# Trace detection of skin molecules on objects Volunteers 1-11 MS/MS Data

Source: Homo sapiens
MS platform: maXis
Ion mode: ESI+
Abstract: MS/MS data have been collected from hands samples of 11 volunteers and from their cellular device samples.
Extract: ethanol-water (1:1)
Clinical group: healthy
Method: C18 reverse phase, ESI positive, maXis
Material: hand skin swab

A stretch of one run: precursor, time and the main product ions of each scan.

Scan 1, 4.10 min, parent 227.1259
strong (>30%): 93.0757 209.1496 227.1262
medium (5-30%): 102.0853 105.0729 113.0601 114.0966 125.0928 126.9213 145.9237 162.0061 163.9511 181.0852 193.0003 204.9682 211.1322 212.1623 217.0805
weak (<5%): 150.0853

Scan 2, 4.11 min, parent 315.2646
strong (>30%): 212.2010 213.2045
medium (5-30%): 97.0645 106.0333 149.0686 155.1383 157.1198 160.1131 170.1070 186.1464 200.1020 205.1554 205.1953 206.1623 208.0571 236.0901 245.0729 251.1599 257.0822 261.1321 263.0769 278.2082 281.0833 296.2666 297.1539 304.1093 313.0988 313.1516

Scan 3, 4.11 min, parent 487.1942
strong (>30%): 325.1428 326.1464
medium (5-30%): 133.0635 146.9538 168.1026 175.0976 177.0553 178.0656 179.0717 181.0933 185.0972 191.0712 197.1364 199.0736 205.0757 205.1061 219.1016 225.1839 233.1229 245.0877 278.1352 291.8126 335.1199 347.1833 351.1076 399.2172 442.1460 485.2313

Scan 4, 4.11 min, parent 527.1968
strong (>30%): 527.1890
medium (5-30%): 205.0928 207.0742 211.1553 213.1078 236.0809 247.1228 261.1064 299.1664 346.1168 365.1418 367.2011 378.1085 395.1385 416.1427 439.2484 455.0909 456.2541 457.6571 459.2285 476.1660 479.1609 493.2733 518.9858 524.2413 525.1343 525.2391 525.2710

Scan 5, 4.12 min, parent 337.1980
strong (>30%): 335.1872 337.1969
medium (5-30%): 101.9467 109.0299 110.1021 156.1515 178.1452 204.0658 205.0329 209.9346 213.1281 215.9743 222.0966 225.1093 229.0023 235.1315 250.0862 250.9613 257.1811 260.9361 263.0768 267.0532 278.1651 296.0920 300.0890 305.7068 320.1911 321.1955

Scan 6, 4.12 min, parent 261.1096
strong (>30%): 261.1107
medium (5-30%): 171.1019 182.1171 215.0925 236.2857
weak (<5%): 94.9870 98.0999 98.9785 101.0751 105.0097 116.1280 146.9755 162.9365 197.2118 201.1330 204.1368 218.9409 222.1618 233.0774 233.8462 236.9802 237.0445 239.1097 241.0914 259.2681

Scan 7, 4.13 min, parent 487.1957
strong (>30%): 325.1438
medium (5-30%): 95.0510 107.0742 133.0654 153.0513 157.1134 161.0860 177.0528 178.0621 185.0964 189.0448 191.0707 217.0923 217.1567 219.1021 231.1049 245.0847 261.1082 326.1439 327.1527 329.2115 332.0757 363.1117 409.1533 424.2639 441.4938 485.2264 485.2563

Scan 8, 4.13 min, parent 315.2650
strong (>30%): 212.2016
medium (5-30%): 83.0062 84.9601 98.9765 102.0532 109.1047 149.0953 167.0650 170.0888 173.0116 174.0990 177.0558 191.0546 197.0247 201.0145 205.9881 213.2049 223.9054 230.9356 233.1274 250.1648 253.1495 254.0522 265.0970 269.9276 291.0961 307.1796 315.2613

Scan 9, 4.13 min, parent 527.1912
strong (>30%): 527.1951
medium (5-30%): 122.9775 124.0805 130.0663 133.0868 177.1194 188.1023 214.0233 221.1060 227.0471 231.1321 270.0844 277.0657 283.1797 287.7363 301.7243 310.1111 345.1702 364.1199 365.0282 365.1411 379.1573 454.2003 499.0146 524.3005 525.1409 525.2619 525.3187

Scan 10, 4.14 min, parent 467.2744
strong (>30%): 149.0516 185.0652 189.0557 190.0963 223.1115 227.0921 227.1264 229.0926 243.0533 249.1058 251.1409 265.2038 268.2050 279.0847 317.1378 319.6540 350.1617 382.6975 396.4166 409.2177 421.2542 422.7332 450.2767 457.1722 465.2397 465.3392 467.2675 467.2722

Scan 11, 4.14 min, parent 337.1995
strong (>30%): 145.1031 179.1048 200.9892 247.0872 335.1809 337.2002
medium (5-30%): 96.0912 170.0810 173.1162 175.1134 203.1747 223.0521 224.0959 236.0595 251.0306 258.1069 261.1449 279.1943 287.1057 289.1516 291.1165 311.1838 314.1978 319.1700 319.1895 319.2594 320.2054 327.1254

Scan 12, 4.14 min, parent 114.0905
strong (>30%): 114.0906
medium (5-30%): 86.0654 87.0665

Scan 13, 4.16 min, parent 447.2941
strong (>30%): 447.2921
medium (5-30%): 103.0986 123.0415 126.1048 161.0961 187.1001 223.0699 235.1315 241.0914 245.1302 255.1646 261.1064 271.1478 321.1207 331.1015 335.1818 345.1678 348.3627 349.1650 387.2671 391.1280 393.2277 413.3843 419.0934 427.2039 430.2702 445.2056 445.2564

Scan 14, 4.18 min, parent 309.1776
strong (>30%): 108.0870 148.0310 179.1020 183.1168 261.1223 273.1556 275.2007 293.1389 307.1664 309.1740
medium (5-30%): 97.0645 109.0631 128.0710 133.0982 147.1153 153.0849 165.0581 188.1270 216.0472 241.0387 249.1904 258.8582 291.1876 292.1522 293.1798 299.1971 307.1288 307.1613

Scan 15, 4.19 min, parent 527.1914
strong (>30%): 232.1400 525.2234 525.2949 527.1888
medium (5-30%): 137.0251 147.1153 153.0553 156.9652 161.0657 185.0570 185.1274 209.0479 241.0326 244.1924 245.1366 275.1281 285.1274 301.1116 369.0708 435.3261 442.3381 442.8988 470.2601 498.5124 505.1599 521.4533 524.3145 525.1349

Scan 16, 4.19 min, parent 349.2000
strong (>30%): 349.1959
medium (5-30%): 99.0418 124.1248 153.1021 155.1069 187.0836 201.0906 209.1198 221.1135 232.1006 233.1198 235.1344 239.0850 239.1465 249.0649 261.0773 261.0998 263.1542 267.1246 283.1327 288.1377 291.1649 299.0836 305.1714 305.2096 315.9770 316.3695 328.2377

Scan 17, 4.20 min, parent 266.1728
strong (>30%): 127.1499 159.1456 173.0978 217.0746 266.1761
medium (5-30%): 109.0652 185.0489 223.0965 225.1122 245.1008 248.2526

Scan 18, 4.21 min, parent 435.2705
strong (>30%): 433.2530 435.2727
medium (5-30%): 83.0442 125.0982 159.0277 163.0787 177.1087 183.0944 195.1336 195.1753 199.1577 209.0853 251.1282 257.0789 310.0584 319.1491 370.0879 371.2251 372.0264 375.2211 384.2006 399.2607 402.2548 413.1254 415.2139 419.2724 430.4021 433.2189

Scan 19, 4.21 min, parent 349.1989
strong (>30%): 347.1831 349.1985
medium (5-30%): 87.0405 147.1201 151.1152 157.0849 157.1115 159.1192 175.0695 175.1528 195.1781 218.1043 218.1454 229.1979 235.1253 236.1786 249.1151 249.1842 263.0800 291.1842 301.0992 315.1079 323.1660 326.1188 327.1000 331.1448 346.9719 347.1497

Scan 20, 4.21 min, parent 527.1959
strong (>30%): 113.0981 137.0577 147.1153 165.0913 168.0741 182.1546 189.1404 191.0682 225.7841 238.0345 246.1450 261.1088 270.1072 301.1061 323.1618 329.1536 339.1110 339.1880 346.0722 347.2127 361.1699 369.1166 399.9485 480.1233 487.2004 524.2639 525.2565 525.3037

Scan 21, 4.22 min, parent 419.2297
strong (>30%): 121.0463 127.0490 129.0589 149.0636 165.1296 171.1174 173.0612 177.0901 201.1127 203.0357 213.1100 214.1163 227.1300 230.9143 231.1202 241.1407 245.1363 291.1808 305.2409 329.1591 354.0240 373.2396 381.1270 385.1212 401.2132 401.2780 417.2205 419.2347

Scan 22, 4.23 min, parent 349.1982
strong (>30%): 349.1971
medium (5-30%): 125.0950 139.1121 153.0898 161.0014 173.1109 173.1319 181.0370 186.1273 194.0655 199.0847 223.8219 235.0673 235.0978 253.1241 257.1044 261.0773 285.1610 285.1879 292.1522 295.0865 308.1562 308.2016 321.1775 329.1608 333.2109 347.1870 347.2317

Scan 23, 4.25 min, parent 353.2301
strong (>30%): 353.2283
medium (5-30%): 97.0959 123.1192 145.1295 160.9875 163.0939 165.1246 171.1175 189.9948 209.1371 213.8429 225.9964 235.1741 240.9153 241.0851 275.1151 279.2009 290.0586 305.0673 313.1762 315.1962 317.1873 323.9209 324.8881 337.6623 342.1652 351.1750 351.2204

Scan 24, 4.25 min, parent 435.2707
strong (>30%): 435.2675
medium (5-30%): 95.0587 106.9610 133.1028 162.1251 164.1090 165.1297 168.1128 177.0531 191.1012 195.0087 210.0931 231.1257 241.0481 250.1679 263.1252 263.1543 270.1595 295.0866 303.1319 304.1994 319.1491 339.2979 344.3318 410.1877 433.2228 433.2599 433.3077

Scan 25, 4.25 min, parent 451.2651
strong (>30%): 451.2686
medium (5-30%): 135.1158 139.0511 164.0835 167.1035 260.1783 275.1282 278.1882 281.1418 291.1616 309.1626 324.9633 326.9598 333.2123 335.1855 364.1698 369.2084 370.1300 393.6691 421.2133 431.2437 431.2939 433.2561 434.2895 448.3112 449.2043 449.2509 449.2965

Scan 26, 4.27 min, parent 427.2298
strong (>30%): 427.2323
medium (5-30%): 155.1020 173.0535 175.1289 179.0728 189.0803 191.1040 216.1321 226.8404 240.1288 250.1994 259.1496 260.0341 289.9571 291.0961 299.1285 304.1579 331.0979 339.6901 342.7173 345.0446 370.2105 373.2283 409.2579 413.2167 425.2117 425.2450 425.2889

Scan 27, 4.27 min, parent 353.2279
strong (>30%): 87.0480 115.9438 221.1462 302.1978 351.1811 351.2321 353.2329
medium (5-30%): 77.0469 109.1006 139.1098 157.0974 169.0089 203.8244 211.1004 211.2421 213.1600 218.0927 219.0601 233.1533 240.1073 267.1670 269.0917 290.1637 309.9641 313.1305 313.1904 347.1906 350.1319

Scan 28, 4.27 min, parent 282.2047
strong (>30%): 133.9601 167.1035 172.1729 181.1334 205.0159 205.1583 225.2377 241.1068 242.1239 259.0824 265.1844 266.2543 267.1540 276.1486 280.1589 282.2013
medium (5-30%): 217.0395

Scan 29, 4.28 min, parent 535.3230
strong (>30%): 80.0628 97.0665 235.0689 261.1076 289.0873 314.1308 371.1985 522.8625 523.6632 532.3269 533.2258 533.2635 533.3029 535.3253
medium (5-30%): 89.0598 195.0671 199.0904 217.1538 249.1498 283.1797 403.2169 423.2077 432.6540 435.2144 452.9973 481.0217 518.2159 532.2592

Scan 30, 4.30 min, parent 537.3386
strong (>30%): 123.0459 127.1185 194.1043 227.1370 252.1347 265.0872 317.2228 476.2527 507.4873 517.3088 534.3210 534.7766 535.2462 535.3269
medium (5-30%): 124.0783 167.1112 201.1471 210.1364 242.0125 268.1789 270.0092 300.1544 305.1819 372.1532 458.7129 481.2573 487.3674 512.1465

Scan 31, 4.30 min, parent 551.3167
strong (>30%): 207.0885 239.1774 247.1321 266.0498 281.0751 309.1452 373.6856 373.8471 403.1849 415.1209 434.1445 435.2325 443.0999 505.7280 510.5071 543.4861 549.3105 549.3819 551.3147
medium (5-30%): 85.0664 137.0997 209.1084 213.1135 233.0774 274.8743 434.2067 447.2670 526.9954

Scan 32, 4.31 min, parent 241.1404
strong (>30%): 241.1408
medium (5-30%): 90.9485 94.0665 95.0819 101.0690 118.0930 130.0050 130.0526 131.0480 154.9831 163.0761 172.0319 177.1325 178.0336 179.1926 181.1173 184.2058 185.0084 187.0646 189.0310 189.1240 196.1128 208.0914 218.0192 220.0679 221.1136 222.1025 226.1818

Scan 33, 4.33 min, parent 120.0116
strong (>30%): 96.9920 120.0083
medium (5-30%): 84.9839

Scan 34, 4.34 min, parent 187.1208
strong (>30%): 187.1205
medium (5-30%): 89.0391 125.0905 132.0448 144.9977 145.1055 163.1144 163.9383 167.0957 184.0627
weak (<5%): 128.0260 135.9447 145.0528 168.1051 168.9752 176.7912

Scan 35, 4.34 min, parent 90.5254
strong (>30%): 76.5170 79.0172 82.5375 88.0236 90.5223
medium (5-30%): 79.2073

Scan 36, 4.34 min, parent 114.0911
strong (>30%): 87.0684 102.0109 114.0917
medium (5-30%): 86.0594 102.0813

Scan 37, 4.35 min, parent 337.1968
strong (>30%): 147.0839 223.1381 249.1497 269.0524 321.1027 327.1036 335.1270 337.1930
medium (5-30%): 119.1024 163.1091 170.0576 199.8600 217.0423 219.1395 227.0830 227.1849 261.1577 271.0822 275.0556 279.1543 282.2165 293.1798 295.2301 313.2008 317.1731 321.2096 322.2442 335.2003

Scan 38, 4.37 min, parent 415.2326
strong (>30%): 125.0976 415.2327
medium (5-30%): 97.1017 125.1172 149.0211 153.0898 167.0675 177.0690 189.1147 191.0714 225.1122 227.1253 257.1395 259.1655 269.1046 304.1993 313.1620 336.1655 355.2376 362.2480 369.1663 379.1920 379.2355 380.2151 386.9461 408.7026 412.1920 413.2434

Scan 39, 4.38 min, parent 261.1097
strong (>30%): 83.9985 150.1388 178.9637 245.1506 254.9341 261.1107
medium (5-30%): 182.0285 211.0685 221.9780 259.1239

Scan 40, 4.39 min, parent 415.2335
strong (>30%): 97.1005 125.0979 415.2309
medium (5-30%): 111.1500 121.1054 142.0906 143.1118 167.0768 167.1060 171.1085 189.1294 191.0737 193.1218 207.0729 216.0794 225.2256 227.1249 236.0349 246.0014 295.0899 301.1888 321.2416 330.1068 353.2162 383.6939 398.2320 399.2328 413.2223

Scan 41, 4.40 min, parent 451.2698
strong (>30%): 101.0530 143.1285 147.0839 149.0175 163.1085 189.1130 197.1028 207.0620 209.1111 227.1241 245.1371 246.1356 265.1097 267.1155 267.1566 307.1271 333.1710 335.1852 355.1251 365.1685 411.8932 419.2316 430.2617 433.2648 449.1910 449.2433 449.2618 451.2650

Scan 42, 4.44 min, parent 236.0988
strong (>30%): 97.0999 125.0945 126.0981 127.1052 127.8934 159.0328 161.1012 170.0189 182.0823 189.1132 191.0491 193.0584 208.0916 209.0490 219.2103 222.0967 225.1452 227.0641 228.1845 236.0977
medium (5-30%): 114.1370 119.0829 198.0507 215.0313 230.0027

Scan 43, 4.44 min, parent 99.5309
strong (>30%): 79.8708 80.9892 88.0224 96.0093
medium (5-30%): 87.9335

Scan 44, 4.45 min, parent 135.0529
strong (>30%): 135.0539
medium (5-30%): 78.0751 94.9367 124.0341

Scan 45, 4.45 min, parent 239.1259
strong (>30%): 239.1278
medium (5-30%): 77.9820 139.1169 142.0363 166.0615 167.0266 215.0372 217.0309 223.1622 230.0963
weak (<5%): 185.1222 198.9475

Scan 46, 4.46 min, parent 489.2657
strong (>30%): 102.0774 137.0952 151.0372 157.0676 157.0862 171.1047 172.0843 175.1135 201.1360 228.1321 242.9635 250.0455 284.1614 309.2329 327.1760 334.1523 343.6756 385.1022 448.2227 467.1562 468.1669 469.2132 476.6960 486.1612 487.1747 487.2709 487.2769 487.3150

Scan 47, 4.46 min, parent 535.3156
strong (>30%): 124.0851 133.0892 164.0811 177.0586 177.1168 193.1221 199.1242 225.0588 232.1281 246.0798 249.0683 249.1060 278.1421 283.1532 313.2716 333.1606 343.0675 397.2172 407.2048 417.1843 433.1757 451.4792 464.2933 519.3216 527.9642 532.8011 533.2502 533.3114

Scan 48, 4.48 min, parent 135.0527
strong (>30%): 135.0533
medium (5-30%): 97.9877 108.1491

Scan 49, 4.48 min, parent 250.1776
strong (>30%): 250.1780
medium (5-30%): 93.0201 105.0322 119.0872 135.0511 165.1425 195.0782 200.9948 203.1407 207.0456 220.9392 226.0653 226.8974 232.9256 235.1345 242.2292 247.8581

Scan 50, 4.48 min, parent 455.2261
strong (>30%): 455.2252
medium (5-30%): 123.0370 149.0589 167.1061 173.1367 196.1658 211.0947 238.1083 244.0776 250.1743 267.1111 269.0819 272.0754 273.0934 282.0830 287.1866 300.9993 317.0422 363.1876 396.3057 399.2689 402.9694 407.2379 428.2964 439.1359 453.2315 453.2904 453.3332

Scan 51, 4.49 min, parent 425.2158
strong (>30%): 425.2160
medium (5-30%): 86.0673 125.0951 141.0849 172.0685 177.1088 181.1174 185.0923 203.1889 205.0472 237.1119 255.1217 293.1289 296.0749 296.1913 315.1857 330.3239 348.3442 358.1037 359.2036 368.1889 375.2097 384.1385 385.1058 396.2978 406.1256 409.2137 423.2491
